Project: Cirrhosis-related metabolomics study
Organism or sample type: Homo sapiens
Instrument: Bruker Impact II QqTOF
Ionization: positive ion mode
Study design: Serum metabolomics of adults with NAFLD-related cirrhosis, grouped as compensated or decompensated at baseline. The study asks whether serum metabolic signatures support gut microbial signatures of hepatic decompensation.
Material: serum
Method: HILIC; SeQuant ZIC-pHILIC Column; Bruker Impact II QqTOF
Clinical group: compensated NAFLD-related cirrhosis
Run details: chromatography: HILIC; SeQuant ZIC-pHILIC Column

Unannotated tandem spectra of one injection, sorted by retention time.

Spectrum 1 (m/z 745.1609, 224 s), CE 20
497.1075	27
417.1486	23
333.1497	41
266.0854	37
249.0588	44
177.1182	26
147.1069	35
133.0910	62
103.0792	54
89.0629	100

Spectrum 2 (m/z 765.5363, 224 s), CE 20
499.1105	29
498.1109	37
497.1118	42
417.1518	43
266.0863	100
249.0602	77
147.1066	30
133.0907	39
103.0788	30
89.0631	69

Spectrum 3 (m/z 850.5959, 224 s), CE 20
577.5261	46
576.5117	53
575.5126	99
266.0865	57
249.0580	50
191.1335	60
147.1060	65
133.0903	86
103.0787	57
89.0629	100

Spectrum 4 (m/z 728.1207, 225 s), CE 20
191.1332	43
177.1157	31
147.1073	48
133.0904	95
103.0792	73
89.0632	100
87.0828	22
73.0311	24

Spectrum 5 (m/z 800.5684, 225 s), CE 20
191.1325	31
177.1171	26
147.1055	38
133.0899	71
117.0950	23
103.0792	56
101.0629	25
89.0630	100
87.0844	25
85.0678	24

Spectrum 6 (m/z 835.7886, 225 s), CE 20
191.1344	28
177.1171	31
147.1058	34
145.1264	33
133.0902	58
115.1150	26
103.0788	49
101.0634	36
89.0629	100
87.0833	27

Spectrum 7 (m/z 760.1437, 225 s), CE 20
514.1357	41
498.1141	13
497.1092	84
417.1505	43
400.1249	27
266.0864	100
249.0597	76
232.0325	17
133.0901	18
89.0626	25

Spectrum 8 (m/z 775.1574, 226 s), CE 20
497.1093	36
417.1496	32
266.0856	80
249.0588	100
232.0322	41
177.1184	25
147.1057	36
133.0902	48
103.0795	56
89.0632	75

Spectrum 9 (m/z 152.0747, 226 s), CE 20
152.0752	63
111.0671	7
110.0638	100
93.0366	6
92.0526	3
65.0414	5

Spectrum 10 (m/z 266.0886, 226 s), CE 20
234.0314	3
233.0360	9
232.0327	81
153.0787	10
152.0751	100
110.0638	16

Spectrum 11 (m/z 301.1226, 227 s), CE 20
153.0785	6
152.0750	100
110.0637	11

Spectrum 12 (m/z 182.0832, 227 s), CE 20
182.0863	20
143.1229	16
140.0752	16
139.0659	20
126.0956	100
125.1112	16
108.0484	64
98.0636	49

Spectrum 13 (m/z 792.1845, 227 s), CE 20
544.1446	36
527.1188	40
497.1058	37
447.1606	33
430.1343	35
333.1492	25
266.0856	100
249.0589	76
133.0903	45
89.0625	46

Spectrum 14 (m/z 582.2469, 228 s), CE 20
582.2556	100
538.2666	9
537.2558	6
334.1540	14
333.1518	46
297.1288	11
296.1164	5
295.1135	26
253.1006	7
152.0760	5

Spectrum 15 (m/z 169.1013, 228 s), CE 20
153.0949	11
153.0775	15
152.0750	100
111.0676	10
110.0639	89
107.0898	10
93.0368	11

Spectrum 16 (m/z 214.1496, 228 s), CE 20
152.0754	100
110.0636	85

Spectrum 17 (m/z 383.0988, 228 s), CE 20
369.2219	9
153.0788	12
152.0748	100
103.0419	10

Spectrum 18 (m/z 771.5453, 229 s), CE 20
333.1520	23
266.0862	27
249.0595	32
191.1319	30
177.1170	20
147.1061	30
133.0901	45
103.0789	37
89.0631	100
87.0468	16

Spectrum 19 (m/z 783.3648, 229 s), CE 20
249.0595	27
205.1483	19
191.1345	28
177.1175	25
147.1067	48
133.0897	77
129.0938	22
103.0789	51
101.0628	23
89.0629	100

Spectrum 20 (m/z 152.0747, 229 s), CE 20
152.0755	79
134.0646	3
111.0673	10
110.0639	100
109.0561	4
93.0367	9
92.0529	5
65.0413	8

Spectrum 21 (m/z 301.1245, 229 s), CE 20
153.0785	6
152.0751	100
110.0638	11

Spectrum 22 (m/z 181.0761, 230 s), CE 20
181.0775	46
139.0666	29
138.0700	29
108.0482	100

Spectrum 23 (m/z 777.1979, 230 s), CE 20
497.1062	48
417.1522	40
266.0859	79
249.0595	90
232.0338	42
177.1154	30
147.1064	34
133.0901	74
103.0790	54
89.0628	100

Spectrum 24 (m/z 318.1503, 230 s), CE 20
302.1272	17
301.1245	100
283.1136	38
260.1159	17
259.1140	81
166.0558	14
152.0753	14
124.0435	95
108.0485	26
94.0690	10

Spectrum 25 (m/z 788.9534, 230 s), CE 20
544.1465	41
527.1185	43
497.1106	38
447.1632	33
430.1325	30
266.0855	100
249.0600	72
133.0901	45
103.0790	30
89.0630	65

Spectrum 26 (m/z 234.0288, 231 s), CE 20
232.0333	10
214.1484	4
153.0782	11
152.0751	100
111.0666	5
110.0638	65
108.0482	6

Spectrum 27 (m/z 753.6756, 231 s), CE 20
266.0860	26
249.0598	23
191.1330	37
177.1158	24
147.1059	47
133.0900	45
129.0954	21
103.0785	58
101.0631	23
89.0628	100

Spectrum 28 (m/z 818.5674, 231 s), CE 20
818.5778	20
266.0848	32
177.1160	19
147.1061	33
133.0902	54
103.0780	36
89.0633	100
87.0838	22

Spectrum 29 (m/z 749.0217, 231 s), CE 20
249.0596	27
177.1177	18
147.1057	50
145.1270	17
133.0907	69
103.0787	53
101.0989	20
89.0632	100
87.0845	30
87.0471	21

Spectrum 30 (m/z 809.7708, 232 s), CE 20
583.2668	71
191.1336	23
177.1169	25
147.1061	54
133.0903	100
115.1175	25
103.0788	58
89.0627	95
87.0825	27
87.0467	25
